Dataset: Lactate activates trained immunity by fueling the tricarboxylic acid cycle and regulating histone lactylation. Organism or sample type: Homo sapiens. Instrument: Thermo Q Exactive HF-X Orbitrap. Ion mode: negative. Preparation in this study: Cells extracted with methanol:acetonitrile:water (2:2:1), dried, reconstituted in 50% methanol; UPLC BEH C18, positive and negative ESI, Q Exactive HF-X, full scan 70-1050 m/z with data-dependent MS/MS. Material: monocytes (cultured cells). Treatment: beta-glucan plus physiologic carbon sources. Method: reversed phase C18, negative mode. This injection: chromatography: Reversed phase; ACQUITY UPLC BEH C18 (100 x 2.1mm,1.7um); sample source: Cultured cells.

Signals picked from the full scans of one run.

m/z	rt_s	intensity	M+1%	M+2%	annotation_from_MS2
172.958	137	3.1e5	-	-
237.091	142	2.7e5	-	-	C8H17N2O4S-
325.107	144	7.3e5	11	5
309.112	147	3.8e5	9	4	C11H21N2O6S-
89.024	147	7.8e5	-	-
89.024	150	7.1e5	-	-
173.102	152	2.9e5	-	-
164.072	152	3.5e6	10	-	C9H11NO2 [M-H]-
283.068	153	7.1e5	-	-
89.024	153	7.1e5	-	-
283.068	157	1.7e6	11	1
89.024	157	5.5e5	-	-
89.024	161	5.6e5	-	-
252.055	164	5.2e5	8	5	C8H14NO6S-
89.024	165	6.8e5	-	-
341.085	171	3.1e5	10	8	C11H21N2O6S2-
234.044	171	2.8e5	8	4
174.956	171	2.7e5	-	-
89.024	173	7.0e5	-	-
172.991	176	1.4e6	6	4	C6H6O4S [M-H]-
174.956	176	2.7e5	-	-
89.024	177	6.1e5	-	-
202.018	181	2.9e6	8	5	C7H8NO4S-
209.990	181	4.2e5	5	9	C5H8NO4S2-
203.083	186	1.5e6	11	-	Tryptophan, C11H12N2O2 [M-H]-
212.002	187	1.3e6	8	4	Indoxyl sulfate, C8H7NO4S [M-H]-
89.024	187	6.1e5	-	-
89.024	190	5.4e5	-	-
89.024	191	6.6e5	-	-
174.956	192	2.7e5	-	-
174.956	194	2.7e5	-	-
89.024	196	5.8e5	-	-
174.956	198	2.7e5	-	-
89.024	203	6.5e5	-	-
192.067	204	3.0e5	10	-	C10H10NO3-
174.956	204	2.8e5	4	-
89.024	209	6.0e5	-	-
89.024	219	5.2e5	-	-
290.034	222	4.4e5	10	4	C10H12NO7S-
89.024	223	6.5e5	-	-
784.154	224	9.2e5	30	7
89.024	226	7.1e5	-	-
89.024	231	6.6e5	-	-
174.956	231	2.7e5	-	-
89.024	234	5.3e5	-	-
174.956	234	2.6e5	-	-
174.956	236	2.7e5	-	-
89.024	237	4.9e5	-	-
89.024	238	6.5e5	-	-
278.070	238	5.7e5	10	4	C10H16NO6S-
174.956	238	2.7e5	-	-
89.024	242	5.0e5	-	-
89.024	243	5.1e5	-	-
226.874	243	7.4e5	2	96
174.956	243	2.8e5	-	-
174.956	247	2.6e5	-	-
89.024	249	5.3e5	-	-
187.007	249	1.2e6	7	5
174.956	251	2.5e5	-	-
89.024	253	6.1e5	-	-
112.986	253	2.7e5	-	-
112.986	255	2.6e5	-	-
168.989	256	3.8e5	3	-
89.024	259	5.6e5	-	-
342.088	261	3.4e5	12	4
89.024	272	6.3e5	-	-
174.956	272	2.6e5	-	-
174.956	274	2.5e5	-	-
89.024	275	5.7e5	-	-
89.024	279	5.4e5	-	-
112.986	280	3.0e5	-	-	C2F3O2-
112.986	283	3.3e5	-	-
89.024	285	5.6e5	-	-
199.007	287	3.9e5	9	5	C8H7O4S-
89.024	288	5.7e5	-	-
112.986	288	3.4e5	-	-
174.956	289	2.5e5	-	-
89.024	290	5.8e5	-	-
89.024	295	5.8e5	-	-
138.020	296	4.2e5	7	-
89.024	300	5.2e5	-	-
112.986	301	3.7e5	-	-	C2F3O2-
89.024	302	5.3e5	-	-
112.986	306	3.5e5	-	-
89.024	306	5.0e5	-	-
89.024	307	5.9e5	-	-
112.986	309	3.5e5	-	-
89.024	311	5.2e5	-	-
201.023	311	3.9e5	8	4	C8H9O4S-
89.024	313	5.4e5	-	-
112.986	314	3.5e5	-	-
89.024	315	5.3e5	-	-
89.024	317	5.4e5	-	-
112.986	318	3.8e5	-	-
89.024	319	5.3e5	-	-
112.986	325	4.0e5	-	-
89.024	329	5.5e5	-	-
112.986	329	4.1e5	-	-
89.024	332	4.5e5	-	-
89.024	333	5.3e5	-	-
89.024	339	5.5e5	-	-
112.986	342	4.6e5	-	-	C2F3O2-
89.024	342	6.0e5	-	-
89.024	346	5.6e5	-	-
112.986	346	4.5e5	-	-
89.024	347	5.3e5	-	-
112.986	351	4.6e5	-	-
89.024	353	5.0e5	-	-
89.024	356	5.6e5	-	-
89.024	362	5.3e5	-	-
89.024	363	5.6e5	-	-
112.986	367	5.2e5	-	-
89.024	368	5.0e5	-	-
112.986	370	5.1e5	-	-
89.024	375	5.3e5	-	-
89.024	377	5.8e5	-	-
112.986	378	5.1e5	-	-
89.024	378	4.7e5	-	-
221.082	383	4.5e5	13	1	C12H13O4-
89.024	385	6.1e5	-	-
112.986	385	5.8e5	-	-
112.986	387	4.7e5	-	-
223.028	389	2.8e5	5	9
89.024	394	5.3e5	-	-
89.024	395	5.6e5	-	-
112.986	396	5.6e5	-	-
242.176	397	5.6e5	-	-	C13H24NO3-
242.176	399	7.1e5	13	1	C13H24NO3-
89.024	402	5.4e5	-	-
112.986	403	5.9e5	-	-
112.052	403	2.7e5	-	-
89.024	407	5.5e5	-	-
89.024	410	5.3e5	-	-
112.986	411	5.9e5	-	-
89.024	412	5.9e5	-	-
89.024	415	5.8e5	-	-
112.986	418	6.2e5	-	-
89.024	418	5.5e5	-	-
112.052	418	2.7e5	-	-
112.986	419	5.8e5	-	-
112.052	423	2.6e5	-	-
187.134	423	2.5e5	11	-	C10H19O3-
112.986	425	5.6e5	-	-
112.986	428	6.2e5	-	-	C2F3O2-
89.024	430	6.0e5	-	-
112.052	430	3.0e5	-	-
112.986	431	6.5e5	-	-	C2F3O2-
112.986	439	6.6e5	-	-	C2F3O2-
112.052	439	2.8e5	-	-
89.024	440	5.4e5	-	-
112.052	440	2.8e5	-	-
112.986	441	6.8e5	-	-
305.082	442	2.9e5	20	2
293.176	446	1.6e7	19	1
236.105	446	1.5e6	13	1
221.155	446	9.2e5	15	1
587.359	446	3.9e5	34	7
329.152	446	3.9e5	18	32
361.163	446	6.7e5	17	2
378.153	446	3.0e5	15	2
89.024	447	5.7e5	-	-
112.052	447	2.8e5	-	-
112.986	452	6.5e5	-	-
89.024	452	5.2e5	-	-
112.052	453	2.5e5	-	-
112.052	455	2.7e5	-	-
89.024	457	4.9e5	-	-
338.197	460	2.7e6	19	2
328.168	460	8.9e5	16	31
235.121	460	5.1e5	11	-
221.155	460	4.1e5	12	-
112.052	460	3.0e5	-	-
239.060	462	7.9e5	6	9
223.028	462	3.0e5	4	9
112.052	466	3.0e5	-	-
112.986	466	5.8e5	-	-
112.052	471	3.3e5	-	-
112.986	472	7.1e5	-	-
89.024	472	5.8e5	-	-
112.052	480	3.0e5	-	-
112.986	484	7.3e5	-	-	C2F3O2-
89.024	484	5.5e5	-	-
112.986	488	7.2e5	-	-	C2F3O2-
112.052	488	3.2e5	-	-
112.986	490	8.0e5	-	-
215.165	493	2.8e5	13	-
112.052	493	3.4e5	-	-
269.131	493	2.6e5	14	-
89.024	495	6.6e5	-	-
239.165	497	3.3e5	13	-
112.052	497	3.0e5	-	-
89.024	498	5.6e5	-	-
112.986	502	7.4e5	-	-	C2F3O2-
89.024	502	5.7e5	-	-
279.196	506	3.7e5	18	-	FA 17:3;O, C17H28O3 [M-H]-
112.052	506	3.5e5	-	-
112.986	509	7.0e5	-	-	C2F3O2-
89.024	510	4.9e5	-	-
263.165	512	7.7e5	16	1	C16H23O3-
112.986	512	8.2e5	-	-
112.986	513	6.6e5	-	-
89.024	521	5.1e5	-	-
112.986	526	7.8e5	-	-
89.024	527	5.1e5	-	-
317.212	530	4.5e5	19	2
89.024	530	5.5e5	-	-
112.986	531	6.9e5	-	-
267.196	535	4.2e5	14	-
265.148	535	1.7e6	14	4	C12H26O4S [M-H]-
277.181	535	1.1e6	16	1	C17H25O3-
295.228	536	4.4e6	19	1	C18H31O3-
89.024	536	5.6e5	-	-
297.153	537	5.0e5	15	5	C16H25O3S-
89.024	541	5.5e5	-	-
112.986	541	7.8e5	-	-
243.196	541	5.7e5	14	-
343.228	544	3.4e6	24	2
89.024	544	5.6e5	-	-
319.228	547	7.9e6	22	2
387.215	547	3.7e5	20	2	C21H32NaO5-
112.986	550	7.6e5	2	-
309.174	550	4.1e5	12	-
112.052	550	3.9e5	-	-
311.169	553	2.3e6	17	4	C17H27O3S-
89.024	555	6.1e5	-	-
321.243	555	3.8e5	18	2
112.986	556	7.0e5	-	-	C2F3O2-
269.212	556	3.4e5	15	-
112.986	559	7.6e5	-	-	C2F3O2-
89.024	559	5.5e5	-	-
249.186	563	3.0e5	15	-
89.024	564	5.9e5	-	-
295.228	566	1.4e6	18	1
619.291	566	5.4e6	29	6	LPI 20:4, C29H49O12P [M-H]-
367.244	566	6.7e5	15	34
347.172	566	5.2e5	10	5
112.052	566	4.5e5	-	-
325.184	567	1.7e6	19	4	C18H29O3S-
595.289	567	8.6e5	28	5	LPI 18:2, C27H49O12P [M-H]-
568.268	567	2.6e5	29	6
293.178	568	1.3e6	12	4
555.273	568	3.0e5	27	7	LPG 22:6, C28H45O9P [M-H]-
112.986	569	6.0e5	-	-
507.272	570	2.6e6	25	4
643.290	571	5.9e5	33	6	LPI 22:6, C31H49O12P [M-H]-
434.237	571	3.9e5	26	4	C24H36NO4S-
386.237	571	1.4e6	19	3
619.291	572	1.1e7	31	6	LPI 20:4, C29H49O12P [M-H]-
568.269	572	8.0e5	28	5	C28H43NO9P-
110.976	572	3.9e5	-	-
595.289	573	1.7e6	26	5	LPI 18:2, C27H49O12P [M-H]-
555.274	573	1.2e6	26	5	LPG 22:6, C28H45O9P [M-H]-
652.326	573	3.7e5	36	8
507.272	575	6.5e6	26	4
271.228	576	1.4e6	17	-	C16H31O3-
89.024	576	5.8e5	-	-
112.052	576	4.7e5	-	-
251.201	576	7.2e5	24	2
112.986	578	6.2e5	-	-	C2F3O2-
89.024	578	5.4e5	-	-
365.343	580	1.2e6	25	3
483.273	580	9.8e5	23	3	LPG 16:0, C22H45O9P [M-H]-
538.314	580	2.9e5	26	4
524.278	580	1.2e7	29	4
612.333	580	6.0e6	30	6	LPC 22:6, C30H50NO7P [M+HCOO]-
339.200	580	4.2e5	17	3
495.251	580	2.6e5	32	-
656.321	581	5.6e5	38	8	C30H52NNaO11P-
362.237	581	3.4e5	19	4
588.331	582	2.0e6	29	5	LPC 20:4, C28H50NO7P [M+HCOO]-
500.278	582	1.7e6	24	4
485.267	582	1.2e6	-	-	C25H42O7P-
476.278	582	5.8e5	25	3	LPE 18:2, C23H44NO7P [M-H]-
564.331	583	1.4e6	27	5	LPC 18:2, C26H50NO7P [M+HCOO]-
447.252	583	3.5e5	22	-
571.289	583	2.7e5	25	7
297.243	583	1.1e6	18	1
112.052	583	4.7e5	5	-
509.267	584	7.2e6	29	4	C27H42O7P-
486.270	585	3.0e5	17	-
112.985	585	2.7e5	-	-	C2F3O2-
483.273	585	7.6e6	23	3	LPG 16:0, C22H45O9P [M-H]-
509.288	585	1.4e6	23	4
524.277	586	2.2e7	30	4	LPE 22:6, C27H44NO7P [M-H]-
325.217	586	3.5e5	24	-
612.332	586	2.0e7	32	6	LPC 22:6, C30H50NO7P [M+HCOO]-
500.278	587	5.4e6	24	4
301.217	587	3.8e6	22	2	C20H29O2-
461.267	587	1.3e6	23	4	C23H42O7P-
388.253	587	3.5e5	18	3
588.331	588	7.1e6	29	5	LPC 20:4, C28H50NO7P [M+HCOO]-
227.202	588	4.3e5	14	-
476.278	588	3.3e6	24	4	LPE 18:2, C23H44NO7P [M-H]-
597.304	588	3.0e5	32	5	LPI 18:1, C27H51O12P [M-H]-
564.331	589	5.3e6	28	5	LPC 18:2, C26H50NO7P [M+HCOO]-
277.217	589	2.9e6	18	2
509.288	590	3.5e6	24	4
112.052	591	4.7e5	-	-
323.259	591	3.0e5	21	-
452.278	593	4.4e5	20	3	LPE 16:0, C21H44NO7P [M-H]-
489.277	593	2.5e5	30	7
540.330	594	1.2e6	24	4
526.293	594	7.4e5	24	4	LPE 22:5, C27H46NO7P [M-H]-
614.348	594	6.0e5	35	6	LPC 22:5, C30H52NO7P [M+HCOO]-
253.217	595	3.9e6	17	1
473.282	596	4.2e5	29	-	C28H42O4P-
511.282	596	2.7e5	38	5
437.267	597	1.2e6	19	-	C21H42O7P-
367.244	597	1.2e6	20	31
110.976	597	4.2e5	-	-
463.282	597	1.2e6	25	-	C23H44O7P-
363.209	597	6.4e5	19	30
395.220	597	5.7e5	28	-
535.303	597	3.2e5	28	-
327.233	598	1.8e8	24	3
659.508	598	2.2e6	42	12
81.810	598	1.8e6	-	-
283.243	598	1.2e6	21	3	C21H31-
655.474	598	1.0e6	49	11	C44H63O4-
82.060	598	4.6e5	-	-
478.293	598	4.6e5	28	-	LPE 18:1, C23H46NO7P [M-H]-
328.225	598	2.8e5	-	-
81.810	599	1.6e6	-	-
526.293	599	9.1e5	34	-	LPE 22:5, C27H46NO7P [M-H]-
81.810	599	5.2e5	-	-
566.347	599	4.8e5	31	-	LPC 18:1, C26H52NO7P [M+HCOO]-
393.241	599	3.5e5	-	-	C19H38O6P-
460.283	599	3.5e5	21	-
452.278	599	3.6e6	21	3	LPE 16:0, C21H44NO7P [M-H]-
614.348	600	3.2e5	38	-	LPC 22:5, C30H52NO7P [M+HCOO]-
540.330	600	1.0e7	24	4
75.810	600	9.1e5	-	-
489.277	600	3.4e5	29	-
599.320	600	2.7e5	-	-
649.525	601	2.5e5	37	-
303.233	602	1.4e8	22	2	C20H32O2 [M-H]-
75.810	602	1.4e6	-	-
607.473	602	4.5e5	41	11	C40H63O4-
75.810	602	4.2e5	-	-
76.060	602	3.1e5	-	-
635.509	602	2.2e6	43	9
463.283	602	1.1e6	24	5	C23H44O7P-
371.220	602	5.0e5	27	-
723.499	603	1.1e6	41	11	C41H72O8P-
299.259	603	7.2e5	19	-	C18H35O3-
511.303	603	5.4e5	27	30	LPG 18:0, C24H49O9P [M-H]-
806.537	603	3.3e5	50	14
748.532	603	2.8e5	51	10
279.233	604	1.1e8	20	2
611.509	604	1.7e6	41	8
407.257	604	1.3e6	19	-
455.250	604	7.9e5	19	6
110.976	604	6.7e5	-	-
325.238	604	6.0e5	23	-
112.986	604	5.2e5	-	-
773.516	604	4.2e5	44	-
94.320	604	3.7e5	-	-
559.473	604	3.6e5	38	-
469.265	604	3.4e5	23	-
347.220	604	2.9e5	21	-
691.539	604	2.6e5	45	9
377.273	604	3.4e7	20	3
478.294	604	7.6e6	20	3	LPE 18:1, C23H46NO7P [M-H]-
391.289	604	3.6e6	16	3
367.244	604	1.8e6	16	31
349.242	604	5.6e5	17	-
390.268	605	1.5e6	20	3
112.052	605	5.1e5	-	-
566.347	606	2.3e6	28	5	LPC 18:1, C26H52NO7P [M+HCOO]-
599.320	606	4.0e6	26	5	LPI 18:0, C27H53O12P [M-H]-
325.275	608	2.6e5	21	-
511.304	609	2.1e6	23	4	LPG 18:0, C24H49O9P [M-H]-
421.272	609	2.0e6	20	3	C21H42O6P-
267.233	609	3.3e5	19	-
436.283	610	1.7e6	21	3	C21H43NO6P-
112.986	610	4.2e5	-	-
329.249	612	1.8e7	24	3	C22H34O2 [M-H]-
661.524	612	3.6e5	44	9
447.288	613	5.4e5	24	3	C23H44O6P-
305.249	614	9.3e6	22	2	C20H34O2 [M-H]-
462.299	615	1.6e6	22	3	C23H46NO6P [M-H]-
112.986	615	5.1e5	-	-
255.233	616	1.2e7	17	1
771.521	616	8.3e5	43	9
774.547	616	7.3e5	45	14
770.516	616	3.6e5	-	-	C45H74NO7P [M-H]-
743.489	616	2.8e5	47	-	PG 34:3, C40H73O10P [M-H]-
110.976	617	6.1e5	-	-
365.246	617	4.1e5	18	-
367.244	617	2.5e6	16	32
375.275	617	3.7e5	23	-
480.309	618	6.5e5	22	3
112.986	618	4.3e5	-	-
355.264	620	1.6e6	24	3
568.362	620	2.6e5	26	6
279.233	620	8.0e5	-	-
89.024	620	3.8e5	-	-
281.248	623	5.1e7	20	1
747.520	623	1.3e7	40	9	PG 34:1, C40H77O10P [M-H]-
817.505	623	3.9e6	47	13	PG 40:8, C46H75O10P [M-H]-
